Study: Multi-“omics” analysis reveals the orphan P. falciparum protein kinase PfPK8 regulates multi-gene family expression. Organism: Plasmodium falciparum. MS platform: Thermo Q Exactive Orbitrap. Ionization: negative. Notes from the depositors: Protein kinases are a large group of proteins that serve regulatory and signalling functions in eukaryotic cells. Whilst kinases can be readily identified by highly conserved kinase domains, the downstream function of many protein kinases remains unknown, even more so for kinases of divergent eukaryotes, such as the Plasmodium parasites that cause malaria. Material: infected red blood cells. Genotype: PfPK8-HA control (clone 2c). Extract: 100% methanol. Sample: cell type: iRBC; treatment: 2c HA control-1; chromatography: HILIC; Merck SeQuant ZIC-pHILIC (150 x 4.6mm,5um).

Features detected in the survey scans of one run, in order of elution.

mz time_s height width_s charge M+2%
321.131 902 2.4e5 12 - -
517.099 902 1.4e5 8 1 -
480.103 902 1.3e5 7 - -
229.045 902 9.5e4 7 - -
795.191 902 6.7e4 7 - -
352.057 902 5.2e4 6 - -
612.123 903 2.4e5 9 1 -
402.200 903 2.3e5 13 1 -
341.109 903 9.2e4 11 - -
277.116 903 8.8e4 9 - -
315.060 903 6.7e4 6 - -
259.141 903 5.7e4 13 - -
431.036 903 5.5e4 7 - -
322.114 903 5.1e4 8 - -
669.076 903 5.0e4 5 - -
192.991 904 1.9e5 12 - -
299.097 904 1.0e5 8 - -
764.100 904 8.9e4 11 - -
863.568 904 8.4e4 7 - -
597.111 904 6.1e4 5 - -
460.054 904 6.1e4 7 - -
214.049 904 6.0e4 9 - -
633.171 905 1.5e5 9 1 -
451.040 905 6.1e4 12 - -
145.080 905 5.4e4 5 - -
145.025 906 2.5e5 4 - -
384.099 906 1.8e5 12 1 -
530.106 906 1.0e5 15 - -
397.132 906 9.1e4 11 - -
145.046 906 8.5e4 4 - -
399.046 906 6.5e4 6 - -
314.113 907 2.5e5 16 1 -
399.081 907 1.5e5 9 - -
564.124 907 1.2e5 9 1 -
359.050 907 1.2e5 8 - -
315.012 907 1.1e5 9 - -
372.118 907 8.6e4 11 - -
229.120 907 7.3e4 12 - -
480.055 907 6.7e4 9 - -
138.980 907 6.5e4 10 - -
112.998 907 6.4e4 8 - -
682.081 907 5.4e4 8 - -
859.126 907 5.1e4 6 - -
466.087 908 8.8e4 8 - -
344.123 908 6.7e4 8 - -
612.030 908 5.5e4 10 - -
822.142 908 5.2e4 6 - -
707.053 908 5.2e4 7 - -
144.999 909 3.0e5 9 - -
258.039 909 2.8e5 12 1 -
197.022 909 2.5e5 11 - -
131.056 909 1.8e5 7 - -
429.034 909 1.3e5 13 - -
412.149 909 9.6e4 17 - -
917.166 909 8.7e4 10 - -
137.991 909 8.4e4 8 - -
154.015 909 6.8e4 11 - -
263.100 909 6.8e4 10 - -
144.993 909 6.8e4 9 - -
563.140 909 6.2e4 8 - -
419.142 909 6.0e4 11 - -
677.160 909 5.7e4 7 - -
145.002 910 4.1e5 11 - -
112.977 910 2.3e5 14 - -
185.093 910 2.1e5 16 - -
145.031 910 1.9e5 6 - -
259.057 910 9.1e4 11 - -
359.169 910 7.9e4 13 - -
765.097 910 7.4e4 11 - -
101.017 910 7.0e4 6 - -
113.072 910 6.9e4 15 - -
328.080 910 6.4e4 7 - -
132.044 910 5.7e4 15 - -
578.133 910 5.4e4 9 - -
311.169 910 5.1e4 13 - -
313.081 911 4.3e5 12 1 -
114.020 911 2.4e5 14 - -
777.106 911 1.2e5 10 - -
335.073 911 1.0e5 10 - -
549.101 911 9.1e4 12 - -
537.099 911 7.2e4 8 - -
277.021 911 5.6e4 8 - -
619.154 912 3.0e5 11 1 -
717.191 912 2.7e5 10 1 -
229.102 912 2.2e5 12 - -
397.088 912 1.4e5 10 - -
835.148 912 1.1e5 11 - -
493.061 912 9.2e4 10 - -
695.088 912 8.0e4 7 - -
625.036 912 7.2e4 9 - -
167.997 912 6.2e4 10 - -
274.141 912 2.6e5 14 - -
577.130 912 2.4e5 10 - -
681.420 912 2.2e5 18 1 -
229.064 912 1.7e5 16 - -
173.016 912 1.2e5 14 2 -
599.112 912 5.8e4 9 - -
633.122 913 1.8e5 9 - -
131.057 913 1.5e5 7 - -
285.082 913 1.3e5 11 - -
383.119 913 1.0e5 13 - -
299.050 913 7.4e4 10 - -
481.156 913 7.2e4 10 - -
247.049 913 5.2e4 14 - -
597.350 914 4.9e5 16 1 9
241.089 914 2.2e5 13 2 -
459.102 914 1.6e5 9 - -
369.022 914 7.8e4 15 - -
831.233 914 7.4e4 8 - -
666.252 914 6.5e4 11 - -
153.028 915 2.2e5 15 - -
823.518 915 1.6e5 14 1 -
375.033 915 1.2e5 9 - -
260.089 916 3.3e5 14 - -
112.979 916 1.6e5 24 - -
907.589 916 1.5e5 17 1 -
357.142 916 1.3e5 11 - -
166.996 916 1.1e5 14 - -
577.060 916 6.6e4 10 - -
187.098 916 6.6e4 33 - -
171.026 916 5.2e4 9 - -
116.929 916 5.1e4 14 - -
94.980 917 3.7e5 75 - -
251.065 917 1.6e5 17 1 -
276.084 917 1.2e5 13 - -
215.029 917 6.5e4 16 - -
91.022 917 6.3e4 22 - -
258.073 917 5.7e4 14 - -
505.167 918 1.1e5 12 1 -
369.251 918 6.1e4 12 - -
346.056 919 1.6e5 12 - -
233.078 920 4.0e5 14 1 -
112.975 920 1.4e5 9 - -
179.056 920 1.1e5 15 - -
713.204 920 6.0e4 9 - -
459.032 921 9.5e4 13 - -
399.250 921 9.0e4 35 - -
270.157 921 7.9e4 15 - -
403.183 921 5.9e4 11 - -
487.306 922 4.7e5 10 1 37
740.497 922 3.6e5 13 1 -
102.056 922 2.8e5 13 - -
176.044 922 1.6e5 9 - -
241.156 922 1.3e5 15 1 -
328.059 922 7.4e4 9 - -
453.335 922 5.1e4 12 - -
100.986 923 2.1e5 15 - -
713.475 923 1.8e5 9 1 39
143.083 923 1.2e5 15 - -
257.151 923 1.1e5 39 - -
144.976 923 8.6e4 15 - -
226.165 923 8.3e4 42 - -
116.960 923 7.8e4 15 - -
90.971 923 5.7e4 14 - -
326.134 923 5.6e4 8 - -
103.004 924 6.5e4 16 - -
193.072 924 6.1e4 37 - -
581.161 925 8.8e4 6 - -
274.022 925 7.9e4 5 - -
348.971 925 7.6e4 4 - -
149.009 925 5.8e4 16 - -
132.868 925 5.0e4 12 - -
252.039 926 3.0e5 5 - -
209.070 926 2.1e5 10 - -
290.100 926 1.8e5 11 1 -
280.036 926 1.8e5 7 - -
340.128 926 1.2e5 7 - -
118.952 926 1.0e5 10 - -
776.478 926 7.7e4 19 - -
331.055 926 7.5e4 5 - -
136.950 926 7.1e4 4 - -
136.962 926 7.1e4 9 - -
180.952 926 7.1e4 7 - -
229.022 926 6.4e4 14 - -
344.051 927 2.7e5 9 - -
549.305 927 2.6e5 6 1 -
174.947 927 1.5e5 6 - -
404.053 927 1.4e5 7 - -
198.918 927 1.3e5 7 - -
228.063 927 1.3e5 13 - -
378.013 927 1.0e5 5 - -
308.057 927 9.4e4 20 - -
415.147 927 9.0e4 14 1 -
532.840 927 9.0e4 4 - -
232.903 927 8.6e4 6 - -
434.865 927 6.9e4 4 - -
469.195 927 6.8e4 6 - -
336.888 927 6.4e4 4 - -
388.077 927 5.8e4 5 - -
647.284 927 5.0e4 4 - -
873.452 927 5.0e4 5 - -
254.914 928 3.4e5 7 - -
475.990 928 1.4e5 7 - -
330.881 928 1.0e5 8 - -
634.059 928 7.4e4 4 - -
630.817 928 7.2e4 4 - -
442.028 928 6.6e4 5 - -
352.891 928 6.3e4 4 - -
133.023 928 6.2e4 6 - -
504.010 928 5.3e4 4 - -
268.984 928 5.2e4 5 - -
424.966 929 3.6e5 8 - -
334.880 929 3.1e5 9 - -
428.856 929 2.0e5 6 - -
526.831 929 1.3e5 10 - -
236.903 929 1.3e5 6 - -
573.967 929 1.3e5 7 - -
522.943 929 1.0e5 6 - -
432.857 929 8.2e4 4 - -
732.035 929 8.1e4 5 - -
325.184 929 7.1e4 9 - -
671.945 929 6.6e4 5 - -
830.015 929 5.2e4 6 - -
510.859 930 4.9e5 12 - -
608.836 930 3.1e5 10 - -
196.895 930 1.5e5 10 - -
624.808 930 1.2e5 11 - -
314.958 930 9.5e4 6 - -
413.216 930 8.5e4 11 - -
152.986 930 7.1e4 17 - -
722.786 930 5.9e4 6 - -
112.995 931 2.1e5 10 - -
507.980 931 1.1e5 12 - -
194.997 931 9.6e4 10 - -
605.957 931 9.1e4 10 - -
316.869 931 9.0e4 13 - -
96.984 931 7.0e4 8 - -
706.813 932 1.7e5 9 - -
967.292 932 1.3e5 6 - -
804.789 932 1.2e5 11 - -
708.966 932 1.2e5 11 - -
806.758 932 7.1e4 11 - -
794.877 933 1.6e5 9 - -
892.854 933 1.3e5 9 - -
615.977 933 1.0e5 10 - -
902.766 933 9.0e4 9 - -
791.322 934 3.6e5 9 - -
312.025 934 2.3e5 11 - -
843.865 934 2.1e5 8 - -
978.763 934 2.1e5 11 - -
480.982 934 1.8e5 11 - -
112.974 934 1.4e5 10 - -
1085.253 934 1.4e5 7 - -
918.306 934 1.1e5 4 - -
840.310 935 3.8e5 8 - -
176.949 935 2.8e5 5 - -
210.963 935 2.1e5 13 - -
142.975 935 1.6e5 9 - -
610.989 935 1.6e5 9 - -
97.974 935 1.5e5 13 - -
158.527 935 5.6e4 14 - -
89.024 936 3.3e5 46 - -
1036.265 936 1.6e5 5 - -
435.120 936 1.6e5 11 - -
390.954 936 1.6e5 15 - -
514.824 936 1.4e5 11 - -
696.900 936 1.1e5 5 - -
328.968 936 1.1e5 12 - -
178.940 937 4.3e5 11 - -
133.000 937 3.7e5 9 - -
513.012 937 2.3e5 11 - -
1076.741 937 1.5e5 6 - -
517.999 937 1.3e5 8 - -
237.092 938 4.7e5 13 - -
880.786 938 4.5e5 11 - -
889.299 938 2.8e5 8 - -
938.289 938 2.2e5 8 - -
742.335 938 2.0e5 8 - -
987.277 938 1.7e5 9 - -
745.888 938 1.6e5 9 - -
219.176 938 1.5e5 7 - -
588.859 938 1.3e5 9 - -
985.834 938 1.2e5 8 - -
835.330 938 1.1e5 9 - -
982.297 938 1.1e5 7 - -
884.318 938 1.0e5 6 - -
194.917 939 2.2e5 8 - -
933.307 939 1.2e5 6 - -
1134.247 939 1.0e5 7 - -
686.837 939 5.1e4 9 - -
755.340 940 1.8e5 5 - -
202.012 940 1.4e5 7 - -
360.142 940 1.3e5 6 - -
951.297 940 1.1e5 6 - -
358.126 940 1.1e5 23 - -
923.828 941 3.4e5 7 - -
853.320 941 2.9e5 6 - -
804.329 941 2.4e5 7 - -
902.307 941 2.3e5 6 - -
706.353 941 9.8e4 4 - -
96.944 941 5.0e4 16 - -
825.851 942 5.1e5 7 - -
357.000 942 4.2e5 14 - -
112.993 942 2.9e5 19 - -
1021.804 942 2.5e5 7 - -
749.853 942 1.3e5 5 - -
847.831 942 7.7e4 3 - -
279.233 942 7.6e4 5 - -
325.185 942 7.3e4 8 - -
96.983 942 6.6e4 8 - -
133.004 943 3.4e5 8 - -
776.862 943 2.9e5 6 - -
847.372 943 2.7e5 6 - -
874.840 943 2.4e5 6 - -
139.998 943 2.0e5 12 - -
994.339 943 1.0e5 6 - -
1113.840 943 9.1e4 3 - -
131.091 943 9.1e4 8 - -
678.886 943 8.4e4 5 - -
859.349 943 7.2e4 4 - -
966.871 944 4.3e5 6 - -
798.384 944 3.8e5 5 - -
1064.847 944 2.4e5 6 - -
749.395 944 2.4e5 6 - -
700.406 944 2.3e5 6 - -
896.362 944 2.2e5 5 - -
945.348 944 1.6e5 6 - -
1107.888 944 1.6e5 8 - -
454.977 944 1.4e5 7 - -
1162.827 944 1.1e5 5 - -
533.924 944 8.5e4 8 - -
555.866 944 7.9e4 17 - -
311.169 944 7.0e4 12 - -
819.905 945 3.0e5 8 - -
917.881 945 2.5e5 5 - -
890.414 945 2.2e5 8 - -
988.391 945 1.8e5 6 - -
1015.859 945 1.5e5 5 - -
307.115 945 1.3e5 13 - -
928.872 945 6.8e4 5 - -
711.398 945 6.5e4 9 - -
219.978 946 3.8e5 14 - -
112.977 946 2.4e5 4 - -
841.427 946 1.7e5 9 - -
1037.380 946 1.4e5 6 - -
416.190 946 6.5e4 12 - -
127.897 946 5.8e4 11 - -
771.419 946 5.4e4 4 - -
721.928 947 2.7e5 7 - -
1009.913 947 2.6e5 9 - -
168.991 947 1.1e5 11 - -
1129.411 947 1.1e5 4 - -
879.885 947 6.8e4 5 - -
782.891 947 6.6e4 6 - -
1178.398 947 6.5e4 6 - -
792.437 948 2.1e5 8 1 -
1052.955 948 1.9e5 9 - -
939.403 948 1.6e5 8 - -
743.450 948 1.6e5 9 - -
862.947 948 1.6e5 7 - -
960.923 948 1.5e5 7 - -
540.206 948 1.3e5 13 1 -
1150.930 948 1.2e5 8 - -
1031.433 948 1.2e5 7 - -
140.031 948 1.0e5 8 - -
764.970 948 1.0e5 7 - -
673.943 948 8.7e4 10 1 -
1095.996 948 8.6e4 7 - -
933.458 948 8.5e4 10 - -
651.419 948 8.2e4 7 - -
982.445 948 8.0e4 7 - -
141.009 948 7.4e4 12 - -
1080.421 948 6.6e4 5 - -
1003.969 948 6.2e4 6 - -
781.907 948 5.6e4 10 - -
476.985 949 3.2e5 11 - -
618.004 949 3.1e5 8 1 -
857.000 949 3.1e5 7 1 -
140.003 949 2.9e5 6 - -
954.978 949 2.6e5 10 1 -
759.023 949 2.3e5 7 - -
694.460 949 1.1e5 7 - -
139.993 949 1.0e5 9 - -
884.468 949 9.5e4 6 - -
998.021 949 7.7e4 6 - -
900.044 949 5.4e4 6 - -
830.896 949 5.0e4 9 - -
140.023 950 3.6e5 5 - -
379.008 950 2.5e5 10 - -
112.994 950 2.5e5 4 - -
386.016 950 1.2e5 13 - -
238.014 950 8.9e4 9 - -
520.027 950 7.7e4 8 - -
246.146 950 7.2e4 8 - -
901.405 950 6.7e4 10 - -
803.428 950 5.8e4 8 - -
170.023 950 5.5e4 14 - -
396.200 950 5.4e4 11 - -
623.950 950 5.0e4 8 - -
498.967 951 7.0e4 9 - -
266.968 951 6.2e4 14 - -
922.927 951 5.7e4 8 - -
333.059 952 4.6e5 11 1 -
346.126 952 4.1e5 13 1 -
792.894 952 1.2e5 10 - -
835.938 952 9.3e4 8 - -
933.915 952 8.6e4 10 - -
194.954 952 8.4e4 4 - -
328.115 952 7.1e4 11 - -
737.962 952 6.6e4 8 - -
